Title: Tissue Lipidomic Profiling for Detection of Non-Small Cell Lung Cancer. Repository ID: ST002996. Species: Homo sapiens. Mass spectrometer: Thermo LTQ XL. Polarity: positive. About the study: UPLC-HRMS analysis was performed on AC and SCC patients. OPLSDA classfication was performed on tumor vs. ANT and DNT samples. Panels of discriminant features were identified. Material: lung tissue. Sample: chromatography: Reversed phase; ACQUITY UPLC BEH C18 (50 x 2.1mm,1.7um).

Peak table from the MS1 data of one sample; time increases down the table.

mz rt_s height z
792.589 349 3.0e7 1
861.548 349 9.9e6 1
878.574 350 2.0e7 1
750.564 350 1.3e7 1
728.520 351 9.3e6 1
706.538 354 1.9e9 1
766.572 354 1.2e7 1
703.511 354 1.1e7 -
703.575 357 1.8e9 1
540.535 361 3.2e7 1
782.570 367 1.8e9 1
729.590 367 1.5e7 1
782.494 369 9.5e6 1
764.522 371 8.2e7 1
808.584 374 4.4e8 1
722.511 374 2.8e7 1
790.537 375 4.0e7 1
790.574 376 3.8e7 1
732.554 380 2.3e9 1
758.497 385 1.1e7 1
836.543 386 5.0e7 -
834.600 386 4.2e7 1
758.570 387 1.9e9 1
700.571 390 1.1e7 1
837.546 393 2.7e7 -
854.574 394 1.3e7 1
705.590 400 2.4e8 1
887.563 400 3.9e7 1
818.605 400 3.4e7 1
627.534 401 1.1e8 1
690.506 401 2.5e7 1
842.626 401 1.5e7 1
904.590 402 1.0e8 1
690.543 402 2.6e7 1
740.522 403 1.6e8 1
577.518 403 2.8e7 1
121.122 406 1.0e7 -
766.537 408 1.6e8 1
720.554 411 6.5e8 1
766.574 411 3.3e8 1
717.590 412 5.2e7 1
784.585 413 6.9e8 1
792.589 417 8.7e7 1
748.527 418 2.5e8 1
692.558 419 5.5e7 1
746.569 423 3.4e8 1
796.584 423 1.1e8 1
716.522 423 1.1e8 1
774.542 423 5.8e7 1
812.543 423 4.7e7 1
838.558 423 2.4e7 1
822.599 424 1.6e7 1
121.122 424 9.7e6 1
717.561 427 2.3e7 -
880.590 428 1.6e7 -
604.537 430 1.3e7 -
716.558 431 5.3e7 -
610.184 431 3.5e7 1
768.590 432 6.6e8 1
886.631 432 1.8e7 1
794.605 433 4.9e8 1
742.537 433 1.1e8 1
742.574 433 7.2e7 1
820.620 434 3.0e7 1
762.527 434 1.8e7 -
603.534 437 2.7e7 -
748.575 438 3.6e7 1
121.122 438 1.1e7 -
776.556 439 1.4e7 1
772.584 440 1.7e8 1
860.615 441 9.3e6 1
810.600 443 4.5e8 1
834.600 443 2.5e8 1
798.598 445 2.1e7 1
788.543 446 6.8e7 1
718.573 447 1.4e8 1
780.588 447 1.4e7 1
744.589 452 1.2e8 1
836.613 452 9.3e7 1
792.552 454 1.3e7 1
719.606 454 1.0e7 1
663.453 455 4.5e8 1
771.608 455 2.7e7 -
721.507 455 1.5e7 1
862.630 455 1.3e7 1
724.528 456 8.5e8 1
680.480 456 1.5e8 1
704.557 458 1.2e7 1
750.542 460 2.2e8 1
121.122 460 1.0e7 -
538.519 461 6.7e7 1
520.508 461 5.6e7 1
768.551 461 1.7e7 1
629.549 465 1.5e7 1
734.623 467 2.1e7 -
754.535 467 1.0e7 -
734.638 469 2.3e7 1
735.628 470 9.7e6 1
734.569 472 3.4e9 1
731.605 477 4.4e7 1
814.557 477 2.2e7 1
760.585 482 1.8e9 1
726.542 482 3.6e7 1
700.526 483 1.6e7 -
810.600 491 4.9e8 1
792.553 492 5.0e7 1
836.616 492 4.1e7 -
760.513 492 1.0e7 1
782.605 493 9.6e6 1
837.618 495 2.3e7 -
629.549 495 1.9e7 1
757.622 495 1.2e7 -
750.542 499 5.6e7 1
906.605 499 1.3e7 1
121.122 500 9.7e6 -
840.574 502 4.6e7 1
786.601 506 1.5e9 1
692.522 512 1.4e7 1
540.535 513 1.0e7 1
738.543 514 4.2e7 1
809.652 515 2.3e7 1
706.538 516 1.3e7 1
121.122 516 1.2e7 -
785.587 516 1.0e7 -
820.620 517 3.1e7 1
703.574 517 1.6e7 1
718.538 522 2.2e8 1
796.620 522 9.3e7 1
882.605 522 1.3e7 -
768.554 524 5.3e8 1
733.621 524 2.7e7 1
822.635 524 2.2e7 -
627.534 524 1.4e7 1
794.568 528 4.4e7 1
718.574 532 4.9e8 1
605.550 534 2.8e7 1
790.559 536 2.8e8 1
794.605 537 8.0e7 1
750.591 537 2.7e7 -
748.584 541 2.3e8 1
744.589 541 1.1e8 1
812.616 542 3.7e8 1
776.558 543 1.3e8 1
684.202 543 3.5e7 1
745.622 543 1.6e7 -
753.561 547 8.5e7 -
744.553 549 2.2e8 1
774.600 549 1.8e8 1
797.653 551 1.0e7 -
720.590 553 7.1e8 1
726.542 553 2.7e7 -
824.613 553 1.4e7 1
746.605 558 4.4e8 1
121.122 559 1.4e7 -
796.621 563 3.2e8 1
822.636 563 5.0e7 1
816.574 563 1.4e7 1
634.540 563 1.3e7 -
770.605 564 2.1e7 -
755.577 567 4.3e7 1
660.555 567 1.1e7 1
771.608 567 1.0e7 -
773.624 568 2.7e7 -
782.568 568 2.4e7 -
121.122 568 1.5e7 -
783.572 575 1.3e7 -
800.615 577 3.0e7 1
848.652 577 2.0e7 1
794.568 578 4.5e7 1
758.569 578 3.4e7 1
733.592 578 9.8e6 -
676.527 579 2.5e7 1
838.631 580 2.2e8 1
771.572 581 3.7e7 -
770.569 585 8.3e7 -
772.577 585 9.6e6 -
752.559 589 5.1e8 1
702.543 589 3.1e8 1
778.574 589 8.2e7 1
732.553 593 6.0e7 1
772.620 593 5.5e7 -
121.122 593 1.5e7 -
864.647 593 1.5e7 1
610.540 594 1.0e7 -
728.558 596 5.1e7 1
734.604 599 2.2e7 1
732.589 601 1.9e7 -
786.656 602 6.9e7 1
705.561 608 1.1e7 1
762.601 610 1.2e9 1
121.122 612 1.4e7 -
566.550 612 1.3e7 1
548.540 612 9.8e6 1
754.574 613 1.4e8 1
780.589 614 3.0e7 1
759.637 615 2.2e8 1
766.574 619 9.7e6 -
788.617 624 1.5e9 1
811.668 627 5.0e8 1
796.585 627 9.8e7 1
734.605 631 1.8e7 -
785.652 634 1.3e8 1
814.631 638 1.1e8 1
798.635 638 1.7e7 1
121.122 648 1.6e7 -
778.574 649 2.4e7 1
121.122 656 1.7e7 -
720.553 657 2.0e7 1
565.566 659 2.5e7 1
121.123 661 1.7e7 -
776.615 663 2.8e7 -
716.558 663 1.3e7 1
777.619 667 1.3e7 1
772.584 668 1.9e7 1
121.122 669 1.7e7 -
746.570 671 4.1e8 1
605.549 674 1.5e7 1
840.647 675 2.5e7 1
824.652 677 5.0e7 1
844.606 678 1.9e7 1
662.571 678 1.2e7 1
762.652 681 1.2e7 -
761.652 684 2.5e7 -
848.652 685 1.0e7 -
746.605 687 5.4e7 1
818.590 687 3.1e7 1
813.683 692 8.0e7 1
772.621 696 2.0e7 -
831.694 697 2.6e7 1
773.653 698 1.1e8 1
121.122 699 1.8e7 -
780.590 701 6.8e7 1
825.685 704 2.4e7 1
803.635 704 1.3e7 -
802.631 708 2.4e7 -
866.663 710 2.4e7 1
748.621 714 1.5e8 1
800.673 714 6.8e7 1
758.221 714 5.3e7 1
799.669 718 1.4e8 -
750.628 718 2.0e7 1
850.668 721 4.6e7 1
829.680 721 1.0e7 -
824.652 729 4.7e7 1
774.634 729 4.4e7 1
591.496 729 1.3e7 1
782.605 730 5.0e7 1
662.571 735 5.2e7 1
667.527 735 2.7e7 -
668.530 738 1.2e7 -
876.684 742 5.4e7 1
617.511 742 1.7e7 1
384.347 743 1.4e7 -
704.558 743 1.3e7 1
806.606 743 1.3e7 1
338.341 745 2.7e7 -
121.123 749 1.8e7 -
826.664 752 1.2e7 1
730.574 754 6.6e7 1
406.329 758 1.0e7 -
578.587 761 2.2e7 1
835.666 775 4.0e7 1
121.122 778 1.8e7 -
813.748 779 9.6e6 1
813.685 782 1.5e9 1
790.631 789 3.6e7 -
972.734 789 1.7e7 -
791.635 793 1.8e7 1
732.588 793 1.3e7 -
973.737 793 9.8e6 -
787.669 794 8.5e8 1
816.647 796 4.1e7 1
594.582 796 1.7e7 1
576.571 796 1.1e7 1
839.700 797 5.4e7 1
892.678 797 1.6e7 1
646.613 800 9.4e7 1
866.662 800 1.3e7 1
628.602 801 4.5e7 1
800.661 801 1.6e7 1
647.458 802 2.8e8 1
620.597 802 3.3e7 1
602.587 802 1.7e7 1
868.678 804 3.7e7 1
826.674 804 1.8e7 1
838.668 804 1.1e7 -
842.663 806 3.0e7 1
720.589 806 1.0e7 1
810.681 807 4.7e7 1
902.699 807 2.9e7 1
792.670 807 1.2e7 1
774.601 809 2.6e7 1
894.694 809 1.4e7 1
800.615 809 1.2e7 1
850.630 809 1.1e7 1
815.699 810 5.3e8 1
784.666 810 5.1e7 1
872.637 810 2.6e7 1
824.615 810 2.0e7 1
766.655 810 1.4e7 1
876.683 811 2.6e7 1
593.597 811 1.4e7 1
789.683 812 2.2e8 1
846.621 812 7.1e7 1
827.700 813 1.5e8 1
690.602 813 1.0e7 1
801.685 818 1.1e9 1
878.699 819 1.6e8 1
832.240 819 4.1e7 1
776.652 819 2.8e7 1
833.708 819 1.7e7 1
608.597 819 1.5e7 1
829.686 820 1.7e7 1
823.665 820 1.1e7 1
796.666 820 9.9e6 1
852.683 821 9.5e7 1
634.613 821 5.3e7 1
616.602 821 2.5e7 1
904.714 821 1.8e7 1
831.694 822 3.6e7 1
834.637 822 1.7e7 1
846.702 822 1.5e7 1
990.744 822 9.3e6 1
663.453 823 3.0e7 1
619.527 823 1.7e7 1
640.587 823 9.7e6 1
758.605 824 1.3e7 1
784.621 824 1.0e7 1
808.621 824 9.3e6 1
632.634 826 1.0e8 1
798.681 826 5.9e7 1
829.714 826 2.6e7 -
1136.803 826 1.9e7 1
780.670 826 1.6e7 1
606.618 828 1.1e8 1
844.678 828 6.5e7 1
830.712 828 2.6e7 -
860.637 828 1.5e7 1
810.636 828 9.9e6 1
803.699 829 2.4e8 1
841.715 829 1.0e8 1
870.694 829 4.4e7 1
818.662 829 2.7e7 1
920.709 829 1.9e7 1
894.693 831 2.7e7 1
815.700 832 2.4e9 1
184.073 832 4.0e7 -
974.749 832 1.7e7 1
622.613 835 9.0e7 1
828.691 835 7.5e7 1
604.602 835 5.3e7 1
810.681 835 3.9e7 1
837.682 835 2.8e7 1
648.629 836 2.1e8 1
630.618 836 1.2e8 1
866.699 836 2.0e7 1
670.610 838 1.2e7 1
828.646 838 1.1e7 1
906.730 839 1.3e7 -
706.682 839 9.3e6 1
852.646 840 2.0e7 1
802.631 840 1.9e7 1
904.715 840 1.2e7 1
812.697 841 1.2e8 1
794.686 841 2.9e7 1
874.652 842 6.6e7 1
858.691 842 1.1e7 1
817.715 844 6.2e8 1
620.634 844 7.1e7 1
650.644 844 6.4e7 1
906.258 844 2.1e7 1
832.676 844 1.1e7 1
831.702 845 2.6e7 1
624.629 845 2.2e7 1
839.697 845 1.4e7 1
908.706 845 1.0e7 1
829.716 848 2.0e8 1
856.714 848 3.0e7 1
880.715 849 5.9e7 1
804.682 849 4.1e7 1
662.644 849 2.5e7 1
668.655 849 2.2e7 1
644.634 849 1.3e7 1
636.629 850 1.7e8 1
618.618 850 1.0e8 1
813.683 850 3.5e7 -
658.610 851 2.8e7 1
666.639 851 1.4e7 1
814.713 853 1.6e7 -
647.558 853 1.2e7 1
826.712 855 1.2e7 1
660.664 855 9.3e6 1
608.634 856 3.1e7 1
898.725 856 1.7e7 1
634.650 858 2.9e8 1
846.694 858 8.0e7 1
872.710 858 5.7e7 1
656.631 858 1.9e7 1
692.702 858 1.4e7 1
638.644 859 4.5e7 1
